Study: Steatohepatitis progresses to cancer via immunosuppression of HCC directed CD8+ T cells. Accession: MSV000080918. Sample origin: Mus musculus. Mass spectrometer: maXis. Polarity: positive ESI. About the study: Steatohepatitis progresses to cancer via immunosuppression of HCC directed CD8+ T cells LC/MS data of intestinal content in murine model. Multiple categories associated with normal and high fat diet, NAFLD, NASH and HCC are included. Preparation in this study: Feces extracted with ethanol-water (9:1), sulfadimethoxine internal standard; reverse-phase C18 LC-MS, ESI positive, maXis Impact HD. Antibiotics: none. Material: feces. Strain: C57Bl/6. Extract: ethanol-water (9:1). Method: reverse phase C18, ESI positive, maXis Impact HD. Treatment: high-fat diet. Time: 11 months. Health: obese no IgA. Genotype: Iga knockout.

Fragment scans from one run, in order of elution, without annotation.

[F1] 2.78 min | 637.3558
mz,intensity
86.0949,4
94.9342,3
127.0552,4
139.0493,3
173.0964,4
181.0989,4
183.1523,5
199.1080,3
205.0883,3
211.1092,20
211.1442,5
212.1141,5
217.1199,21
218.1221,4
221.0711,4
235.1062,3
279.1654,4
296.1672,4
314.1731,100
315.1286,3
315.1770,19
316.1763,3
324.1945,9
357.2117,5
365.1745,3
419.2167,3
421.1619,3
427.2580,9
475.1763,3
509.7851,3
593.2916,3
600.2337,5
619.3073,4
634.3257,4
635.3387,22
637.3530,22

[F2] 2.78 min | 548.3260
mz,intensity
86.0972,43
116.0736,24
120.0806,57
136.0755,18
162.0894,17
183.0940,22
183.1486,34
197.1345,19
199.1776,52
205.0914,21
213.1235,45
221.1284,18
226.1575,23
227.1534,18
227.1819,31
245.1720,18
254.1546,18
300.1638,22
321.1788,17
329.1340,18
355.2516,18
358.2220,29
368.1270,23
406.7174,20
431.2248,32
435.2455,29
445.2388,18
467.2182,17
498.2219,19
531.1843,18
539.3207,51
539.8245,30
545.3016,44
545.8047,23
546.3052,63
548.3243,100

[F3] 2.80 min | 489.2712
mz,intensity
86.0947,41
120.0856,17
129.0642,14
129.1012,15
136.0770,33
173.0948,25
178.0874,22
183.1498,60
195.1202,18
201.1299,17
203.1071,14
208.0600,15
211.1455,34
213.1253,20
214.1294,18
215.1398,35
217.1396,16
225.1334,27
229.1035,15
229.1551,27
235.1068,15
244.1068,20
245.1300,29
247.1376,16
277.1213,15
278.1080,18
279.1379,19
348.1424,15
372.1961,26
374.2130,23
413.9642,15
473.2474,20
486.2705,18
486.7809,16
487.2526,63
489.2699,100

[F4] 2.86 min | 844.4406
mz,intensity
120.0801,10
132.0753,8
173.1336,28
197.1276,9
201.1240,10
203.0936,8
213.0937,12
213.1243,15
217.1217,7
227.1031,21
229.1311,8
241.0853,8
244.1348,9
258.1111,7
299.1516,9
313.1674,8
314.1353,11
355.1662,26
415.2449,7
429.2374,8
434.1668,7
479.1989,7
536.2424,7
556.3426,8
557.3015,20
558.3063,11
611.2744,7
637.3649,11
644.3216,8
649.7252,8
755.3983,8
840.5186,8
840.9194,8
841.2946,8
842.4782,8
844.4457,100

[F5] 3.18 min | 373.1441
mz,intensity
86.0937,2
108.0806,5
116.0711,3
126.0923,2
139.0480,2
150.0934,14
166.0807,3
168.1032,65
169.0412,2
169.1087,4
173.1387,2
182.0872,3
197.1310,2
227.1431,5
228.0468,2
229.1542,2
255.1366,2
273.1509,3
275.1743,11
276.1786,5
293.1866,100
293.7122,2
294.1903,17
295.1914,3
317.2114,2
326.1304,3
331.1991,2
335.2219,2
336.0940,2
357.1570,2
359.0840,3
359.1752,3
361.1559,2
371.1966,2
371.3048,2
373.1473,14

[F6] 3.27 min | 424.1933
mz,intensity
84.0802,4
86.0942,2
116.0707,5
124.0752,7
129.1006,4
138.0901,4
147.1150,3
162.0880,2
164.0755,4
180.1033,93
181.1057,10
182.0775,2
196.0667,2
196.1341,7
210.1478,3
212.0716,2
251.1123,2
254.0713,3
271.1615,2
279.0807,4
280.0830,2
299.1081,3
303.1719,100
304.1734,12
310.1766,5
329.1489,2
359.1321,3
377.1418,5
404.2937,4
405.2693,4
407.2483,2
408.2162,4
421.2435,2
422.1814,6
422.2453,5
422.2889,4

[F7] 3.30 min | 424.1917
mz,intensity
82.0658,3
86.0976,3
98.8685,3
120.0809,5
124.0771,6
128.0327,3
138.0965,4
140.0673,4
166.0854,6
178.0861,5
180.1038,100
181.1059,15
196.1359,12
197.1337,4
202.1264,4
213.1206,5
236.0738,4
246.0696,4
251.1181,3
254.0716,4
272.1824,4
297.0841,5
303.1714,66
304.1786,15
305.1729,3
317.2217,5
323.1815,4
351.2287,3
359.1349,6
377.1375,6
404.1750,5
408.2077,4
416.7014,4
422.1717,5
422.2258,3
422.3003,3

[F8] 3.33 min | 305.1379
mz,intensity
81.0673,4
83.0885,5
84.0803,4
107.0752,4
110.0700,4
118.0675,5
120.0822,5
121.0981,5
124.0762,11
135.0786,5
147.0800,4
159.0624,4
160.0774,4
161.1090,4
167.1177,4
172.0981,8
175.0587,4
179.0166,6
180.1034,100
181.1066,16
184.9153,5
194.0508,4
198.0535,4
202.0201,4
204.0553,5
221.0676,5
233.1133,4
250.0027,5
250.9415,5
253.8863,4
264.1010,5
287.2246,4
290.1389,6
293.0314,4
303.1674,7
305.1398,52

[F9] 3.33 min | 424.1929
mz,intensity
86.0943,8
116.0691,8
120.0797,4
124.0735,8
133.1052,6
180.1030,97
181.1052,11
183.1156,4
189.1284,5
195.1162,5
199.0969,4
203.1305,6
209.1225,5
213.1223,5
254.0721,6
259.1133,5
281.1331,5
284.0992,4
303.1709,100
304.1742,20
316.2341,4
329.1513,4
340.1904,4
344.1904,6
347.1037,4
363.2266,6
370.2541,5
379.1573,5
387.2497,7
400.2320,4
404.2843,4
405.2659,6
422.1777,13
422.2115,5
422.2634,5
422.2993,15

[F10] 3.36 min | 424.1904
mz,intensity
116.0676,10
117.0742,4
120.0804,8
124.0755,5
129.1009,5
131.0863,6
131.1183,4
136.0715,5
138.0910,10
180.0632,8
180.1028,100
181.1009,10
197.1436,4
224.0847,4
236.0574,6
254.0700,12
281.1294,15
282.1297,5
293.1076,5
303.1714,78
304.1852,5
323.1269,6
327.1298,26
331.2178,6
361.1442,6
362.1497,5
370.2524,4
379.1597,8
386.2647,4
387.2483,4
405.2857,4
422.1720,5
422.2249,8
422.2539,12
422.2882,8
424.1866,98

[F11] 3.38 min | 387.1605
mz,intensity
116.0715,1
120.0792,1
121.0900,2
126.0561,1
126.0905,6
134.0983,1
162.0925,1
180.1032,100
181.1059,13
245.1326,3
273.1252,2
303.1693,1
304.1706,1
305.1869,42
306.1888,6
307.2033,1
385.1750,3
385.2249,2

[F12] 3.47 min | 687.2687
mz,intensity
120.0856,5
159.1141,4
166.0627,5
185.1619,4
213.1215,6
215.1374,5
229.1548,4
253.1015,4
271.1070,5
277.1241,4
283.1588,4
297.1252,42
298.1324,10
306.9984,5
345.1997,4
354.1100,4
395.0910,4
404.1961,4
407.6620,4
463.2158,4
464.2210,100
465.2226,30
485.2413,4
522.2255,4
540.2261,5
540.8392,4
562.2023,4
569.3152,4
585.2221,4
589.2991,40
590.3068,23
591.3129,6
594.3115,4
605.2986,4
685.2620,4
687.2696,65

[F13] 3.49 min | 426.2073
mz,intensity
116.0691,3
120.0770,2
126.0930,3
135.1169,2
138.0895,2
143.0882,4
151.1122,2
168.1045,2
180.1031,100
181.1078,10
183.1170,2
196.1324,2
204.0336,2
207.1356,2
215.1457,2
223.1417,3
235.1770,2
305.1871,40
306.1913,11
313.1534,2
327.1310,3
335.2304,2
346.2312,2
353.2532,4
354.2550,2
371.2639,10
389.2282,2
389.2694,14
390.2711,4
392.9478,3
415.1918,2
424.0849,2
424.1581,4
424.1895,9
424.2638,3
426.2089,8

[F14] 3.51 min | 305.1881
mz,intensity
110.0940,5
116.0719,5
121.0841,6
122.0700,6
124.0758,8
126.0881,12
137.1163,5
138.0889,30
139.0960,12
141.9839,4
142.0830,7
144.0642,6
149.0787,6
157.0804,6
160.0339,4
162.0907,8
166.0888,32
169.1737,4
180.1026,100
181.1069,18
200.1284,5
201.1700,4
223.0796,7
228.1134,5
238.0612,6
245.1277,5
245.1682,8
252.1384,5
281.0516,4
287.1370,5
287.1830,5
289.1070,7
303.1372,5
303.1867,8
303.2178,5
305.1900,85

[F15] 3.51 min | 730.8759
mz,intensity
120.0817,49
159.0781,20
187.0749,17
210.1639,14
217.1201,12
225.1707,28
271.2010,13
300.1560,19
313.2428,31
318.1666,30
320.1517,13
362.1771,15
373.1903,14
377.1874,13
385.1762,16
385.2179,74
386.2219,17
418.2372,18
501.2716,12
555.3242,15
566.3265,15
572.2916,25
572.8080,15
620.3164,15
629.7999,18
630.3053,17
665.3264,39
665.8368,21
666.8185,19
681.3226,12
698.3366,30
699.3449,14
721.8737,22
728.3266,15
728.3803,12
730.8727,100

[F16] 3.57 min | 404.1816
mz,intensity
120.0760,13
131.0047,7
146.0645,9
147.0463,9
147.1200,7
152.1561,9
166.0633,7
174.0678,10
183.1506,9
202.1187,12
205.0950,10
207.0291,9
215.0792,7
223.1485,7
229.1552,96
230.1156,13
230.1665,14
270.2018,8
273.1151,10
287.1338,8
289.1121,8
303.2057,9
307.1365,10
347.1041,9
365.2388,7
370.2361,8
381.2112,7
385.1440,9
385.2366,13
386.1685,36
387.1735,11
387.2431,8
388.2280,9
394.1986,7
402.2167,10
404.1795,100

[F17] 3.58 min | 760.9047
mz,intensity
129.1024,16
130.0492,8
173.0931,10
200.1421,11
201.1240,62
219.1346,25
229.1215,18
257.1123,7
284.1041,7
290.1748,8
301.1520,8
328.1616,9
336.1917,11
344.1480,8
364.1886,18
372.1895,10
398.1683,11
418.2375,14
430.1819,10
446.1946,8
498.2221,13
517.3087,7
546.2933,13
580.8038,10
587.2653,13
591.2513,9
616.3186,8
651.8307,7
652.3396,11
702.3654,29
702.8676,20
751.8982,22
752.4044,9
757.3973,7
759.3461,7
760.9006,100

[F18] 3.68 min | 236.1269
mz,intensity
107.0682,10
122.0920,8
126.9541,9
131.9764,6
148.1137,5
149.0152,5
151.0379,6
156.9824,9
163.0584,8
166.0882,11
172.1220,7
173.1319,6
176.1170,4
187.0977,10
191.0216,8
193.0559,12
196.0954,7
204.1428,7
205.1430,12
206.1570,12
209.0351,6
212.1136,6
219.0163,5
222.0437,6
236.1262,100

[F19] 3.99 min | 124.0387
mz,intensity
123.0538,20
123.0798,2
124.0391,100
124.0848,18

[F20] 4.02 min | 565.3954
mz,intensity
120.0851,3
145.0928,3
175.1237,3
176.1131,3
180.1003,4
192.1405,3
212.1588,3
225.7638,3
279.2049,3
293.0992,3
295.2228,3
317.2281,3
322.1815,3
335.2417,3
337.2469,3
341.2090,3
353.2460,4
391.1852,3
401.1496,3
406.2115,3
407.3214,3
435.1686,4
445.2449,4
462.1825,3
464.2153,3
475.2484,3
529.2734,3
543.2213,9
547.7940,3
561.9127,3
562.2896,4
562.3422,4
563.2198,4
563.2539,5
563.3774,39
565.3958,100

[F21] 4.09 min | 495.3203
mz,intensity
95.0851,5
116.0687,8
129.1034,4
136.0725,5
159.1192,5
161.1307,4
173.1387,5
184.0727,7
184.1335,12
185.1379,4
208.0622,5
213.0827,4
213.1256,100
214.1321,14
215.1404,5
247.0878,3
263.1380,4
267.1758,4
283.2050,4
299.1578,3
303.1700,3
312.1915,29
317.1566,4
365.1442,3
450.1868,3
451.1857,7
455.2385,4
476.2846,5
480.2757,6
481.2798,6
489.2502,5
492.2354,3
492.2598,3
492.3286,4
493.2475,9
493.3910,3

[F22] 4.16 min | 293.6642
mz,intensity
83.0871,12
139.0083,14
141.0601,10
147.1194,16
151.1148,24
153.1273,15
161.1372,14
163.0789,15
171.0891,19
175.0294,10
177.0395,13
180.0899,14
190.1349,11
195.0895,11
205.1084,23
213.1237,13
217.1514,10
219.1171,10
223.1208,20
232.1228,61
236.1364,11
240.1553,10
241.1288,100
243.0695,13
243.7492,13
250.1347,20
252.8658,14
253.1390,39
254.1388,10
262.1418,16
263.1445,15
268.1376,10
274.1928,10
277.1815,10
277.2196,13
289.1193,11

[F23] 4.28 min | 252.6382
mz,intensity
79.0562,5
109.1037,5
117.0695,13
147.1079,6
155.0761,4
158.0703,6
158.1047,8
159.0361,4
170.0682,9
177.1017,5
181.0977,5
182.0373,5
183.0919,4
186.0758,6
191.0854,5
191.1053,10
195.1402,5
205.0996,5
208.0917,4
214.1138,18
217.0305,6
221.8641,6
223.0403,4
223.1203,34
225.1198,5
230.0952,5
231.1180,5
232.1254,15
237.1460,8
241.0521,6
241.1289,24
250.0027,4
250.1332,100
251.1259,19

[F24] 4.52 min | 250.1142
mz,intensity
121.1026,15
134.0146,9
135.0941,9
135.1185,6
146.9964,7
155.1182,6
157.1045,9
161.0594,5
162.1088,9
163.0951,8
163.1123,15
164.1167,6
165.0297,5
175.1076,19
180.9270,5
181.0769,9
182.0491,72
183.0518,15
186.9346,5
188.1141,8
190.0636,9
191.0919,7
192.0765,6
193.0468,7
203.0115,6
203.1464,83
204.1483,11
205.8253,7
216.0393,7
222.1059,9
231.1197,20
231.1367,30
232.1173,8
240.7356,7
248.1661,9
250.1165,100

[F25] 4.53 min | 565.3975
mz,intensity
101.0665,6
147.0494,6
180.1010,7
197.1342,8
213.1258,10
213.1662,9
215.1613,6
265.1049,8
265.1751,6
326.2086,9
335.2016,9
337.2588,8
408.7365,8
414.3389,7
416.1929,6
425.1891,9
427.2083,9
432.3514,7
438.9276,7
444.7466,7
445.2287,10
453.2733,17
463.2358,7
515.3029,6
521.7362,6
527.3222,9
541.1774,7
542.1838,7
543.1934,11
544.2122,7
548.2448,6
562.2966,9
562.3510,14
562.8629,6
563.3549,63
565.3944,100

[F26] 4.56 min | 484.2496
mz,intensity
131.0860,12
135.1150,8
152.0737,9
166.0971,10
167.0859,9
175.1500,11
180.1022,25
201.1694,10
213.1625,8
269.1331,8
269.1912,8
271.1480,10
281.1339,10
299.1459,9
305.2171,8
313.1447,8
325.2557,17
331.1675,14
351.2372,9
359.1617,100
360.1662,35
369.2420,37
370.2462,12
387.2529,8
397.1215,8
447.2762,32
450.2706,21
463.2662,8
464.2783,15
465.2375,8
465.2864,21
472.1701,8
481.2917,10
482.2282,10
482.3184,11
484.2448,65

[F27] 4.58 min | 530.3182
mz,intensity
124.0420,82
136.0798,51
148.0479,43
157.0984,36
159.0971,40
175.1445,48
180.1034,40
191.1496,41
199.1464,38
203.0433,49
255.2153,39
295.1023,38
301.1886,38
317.2322,38
319.2457,43
325.2654,47
331.1664,46
335.2283,46
337.2555,83
374.2421,38
423.2795,36
458.2707,69
462.2675,96
476.2765,63
478.2807,38
481.2570,40
494.2858,85
497.3239,38
498.2991,39
499.2826,38
511.2568,95
512.3048,100
515.2913,43
527.2817,46
527.3479,39
530.3102,98

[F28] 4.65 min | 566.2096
mz,intensity
110.0749,5
147.1166,7
173.1355,4
235.1315,5
351.1834,4
354.2232,4
355.2437,4
355.2739,5
373.2717,5
389.2889,5
391.2833,4
407.2111,5
409.2095,16
415.2445,5
427.2137,34
428.2186,10
430.2314,6
445.2281,60
446.2378,11
455.2334,4
463.2358,11
465.2262,5
480.2891,4
507.9210,4
525.1842,27
526.1725,5
543.1938,100
544.2040,23
545.1949,4
546.1921,9
549.3797,4
563.3226,4
563.3627,12
564.0649,4
564.2881,6
564.3512,8

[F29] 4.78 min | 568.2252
mz,intensity
213.1679,2
337.2574,3
355.2607,4
373.2697,3
379.2361,2
393.2136,13
394.2132,5
395.2035,2
411.2194,37
412.2242,8
429.1507,2
429.2331,33
430.2341,7
431.2399,3
445.2417,2
447.2435,19
448.2465,6
465.2581,7
466.2577,2
495.3292,3
509.1930,12
510.1937,3
527.2001,60
528.1448,2
528.2018,14
529.1997,7
545.2095,100
546.2147,16
547.2124,6
548.2090,2
549.2034,2
563.2222,3
565.3290,2
565.3676,2
566.3749,2
566.4271,3

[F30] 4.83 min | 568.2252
mz,intensity
213.1684,2
311.1475,2
355.2662,7
373.2764,3
393.2110,16
394.2153,5
411.2222,39
412.2218,6
413.2250,2
429.2336,23
430.2289,4
445.2242,2
447.2414,15
448.2451,5
449.2478,4
465.2464,3
469.2879,4
491.1723,5
509.1904,7
510.1953,3
525.2103,6
527.1169,3
527.1990,49
528.2029,14
529.2090,5
530.2167,2
545.2078,100
546.2130,18
547.2123,14
548.2112,4
549.1990,2
549.2822,2
565.3558,3
566.3099,4
566.3737,7
568.2210,4

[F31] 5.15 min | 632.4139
mz,intensity
177.1314,5
189.1284,8
207.1437,5
251.1823,10
255.2089,6
315.1916,5
319.2495,4
355.2657,66
356.2652,10
364.3705,4
373.2804,47
374.2858,11
391.2770,5
401.2562,6
411.2224,14
413.2142,4
417.2436,4
429.2343,36
430.2364,11
447.2473,25
448.2545,8
463.2384,7
465.2560,33
466.2609,7
467.2620,4
469.2451,6
515.8245,5
605.4003,5
614.4032,16
614.9113,5
623.4133,6
623.9061,6
624.4082,7
628.9305,5
629.3578,8
632.4146,100

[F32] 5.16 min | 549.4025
mz,intensity
133.0978,3
144.0930,3
158.0912,6
161.0959,4
168.0984,4
175.1208,11
176.1526,3
183.1061,3
201.1736,4
209.1179,3
239.1796,4
256.1830,4
264.1682,4
275.1674,3
307.1021,4
310.1555,4
339.2108,4
395.1808,5
409.1570,5
409.1830,6
425.3349,4
444.1828,4
445.2059,13
447.2173,3
462.2217,4
463.2140,11
464.2178,4
465.2480,12
481.2164,4
497.3467,4
525.2872,4
529.2260,3
531.3981,5
547.3190,10
547.3566,12
549.4052,100

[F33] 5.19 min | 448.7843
mz,intensity
147.1152,21
157.0995,20
159.1204,27
161.1338,16
197.1326,17
337.2568,24
338.2627,18
353.2507,66
355.2655,100
356.2623,25
373.2749,69
389.2682,42
391.2860,45
393.2063,19
401.2491,29
409.2066,16
409.2533,38
410.2627,28
410.7613,46
411.2167,19
418.2542,37
418.7634,25
419.2660,52
419.7684,19
427.2560,38
428.2717,40
428.7675,40
429.2358,47
431.3170,33
433.2615,18
436.2663,32
437.2766,52
437.7799,42
445.2190,33
446.2251,25
447.2411,80

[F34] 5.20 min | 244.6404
mz,intensity
81.0730,18
131.0787,11
139.1109,9
143.0873,17
144.0639,12
145.1009,17
150.0738,11
155.0934,10
161.1316,9
165.0886,21
166.0905,10
171.0929,12
173.0899,21
178.0938,10
181.1046,10
188.1509,9
196.0960,14
199.1497,13
200.1151,20
203.1162,10
207.0666,10
215.1191,79
217.1186,10
218.1247,10
224.1270,65
226.0945,13
231.0712,10
232.1250,11
233.0903,9
233.1326,57
241.1276,100
242.1351,82

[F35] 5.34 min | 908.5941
mz,intensity
126.0220,4
175.1498,2
187.1447,1
201.1645,1
203.1424,3
208.0647,3
215.1805,4
216.1846,1
222.0808,1
229.1603,2
229.1940,2
243.2112,1
257.1926,1
314.1440,1
321.2586,4
339.2684,13
340.2728,3
342.1736,2
354.1769,3
355.2654,2
356.1871,1
447.2489,1
464.2834,100
465.2870,32
466.2837,10
467.2823,1
482.2933,15
483.2986,4
484.3034,1
498.3432,2
499.3148,1
500.3051,71
501.3093,22
502.3105,6
503.3221,1
908.5920,2

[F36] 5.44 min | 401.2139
mz,intensity
105.0696,13
116.0131,17
123.1235,15
133.0727,12
149.0979,15
154.0356,13
157.1069,17
162.0183,12
169.0980,14
205.1596,11
211.1131,12
222.1897,72
223.1838,12
239.1534,23
240.1956,20
241.2010,18
245.1423,28
255.1752,13
262.1787,16
263.1804,17
265.2006,15
280.1765,27
281.1885,14
284.1512,12
285.1868,17
308.1717,100
335.1950,17
341.2165,15
345.2444,18
355.2554,14
363.2615,19
383.1994,38
383.2522,18
384.1987,24
399.3391,35
401.2149,89

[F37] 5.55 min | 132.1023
mz,intensity
86.0951,100
87.0992,13
108.9548,4
113.9660,9
132.1037,68

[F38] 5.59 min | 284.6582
mz,intensity
97.1048,11
99.0787,8
121.0632,9
137.0606,13
145.0969,12
147.0489,13
160.0796,8
179.0927,11
181.1044,15
181.1634,9
189.0881,16
195.0896,8
195.1174,9
197.0897,11
201.1665,8
205.1080,16
207.1075,8
211.1099,8
214.1086,11
223.1176,100
224.1342,14
226.0970,8
232.1238,43
233.0937,9
240.1205,10
241.1297,74
244.1250,9
250.1378,9
253.1373,39
254.2030,8
260.1423,17
262.1454,23
263.1520,17
267.1837,11
271.1486,30
280.1299,13

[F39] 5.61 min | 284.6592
mz,intensity
115.0370,13
123.1152,13
131.0020,15
133.0872,15
147.0426,19
155.0544,16
159.1177,14
165.1774,24
167.0352,33
177.0060,15
186.1007,15
201.1589,14
205.2383,19
206.1153,14
213.1184,14
214.1108,33
215.1150,14
218.1248,24
223.1164,100
224.1254,53
232.1265,70
237.1808,14
241.1394,28
249.0776,14
251.1201,13
253.1359,29
262.1416,35
271.1498,24
273.1404,27

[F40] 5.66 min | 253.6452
mz,intensity
109.0987,11
115.9713,8
119.0421,10
146.1098,9
151.1015,8
159.0989,11
160.0697,9
161.1303,9
169.0724,9
170.0799,17
171.1198,11
185.0538,10
190.0914,11
194.8236,9
195.1420,8
196.0939,17
199.1481,10
200.0981,12
206.0967,10
206.1131,13
215.1156,26
224.1253,100
232.1143,9
233.0889,14
233.1353,51
235.1128,20
239.1772,24
241.0573,10
244.1348,19
245.1397,15
245.1877,8
251.1426,12
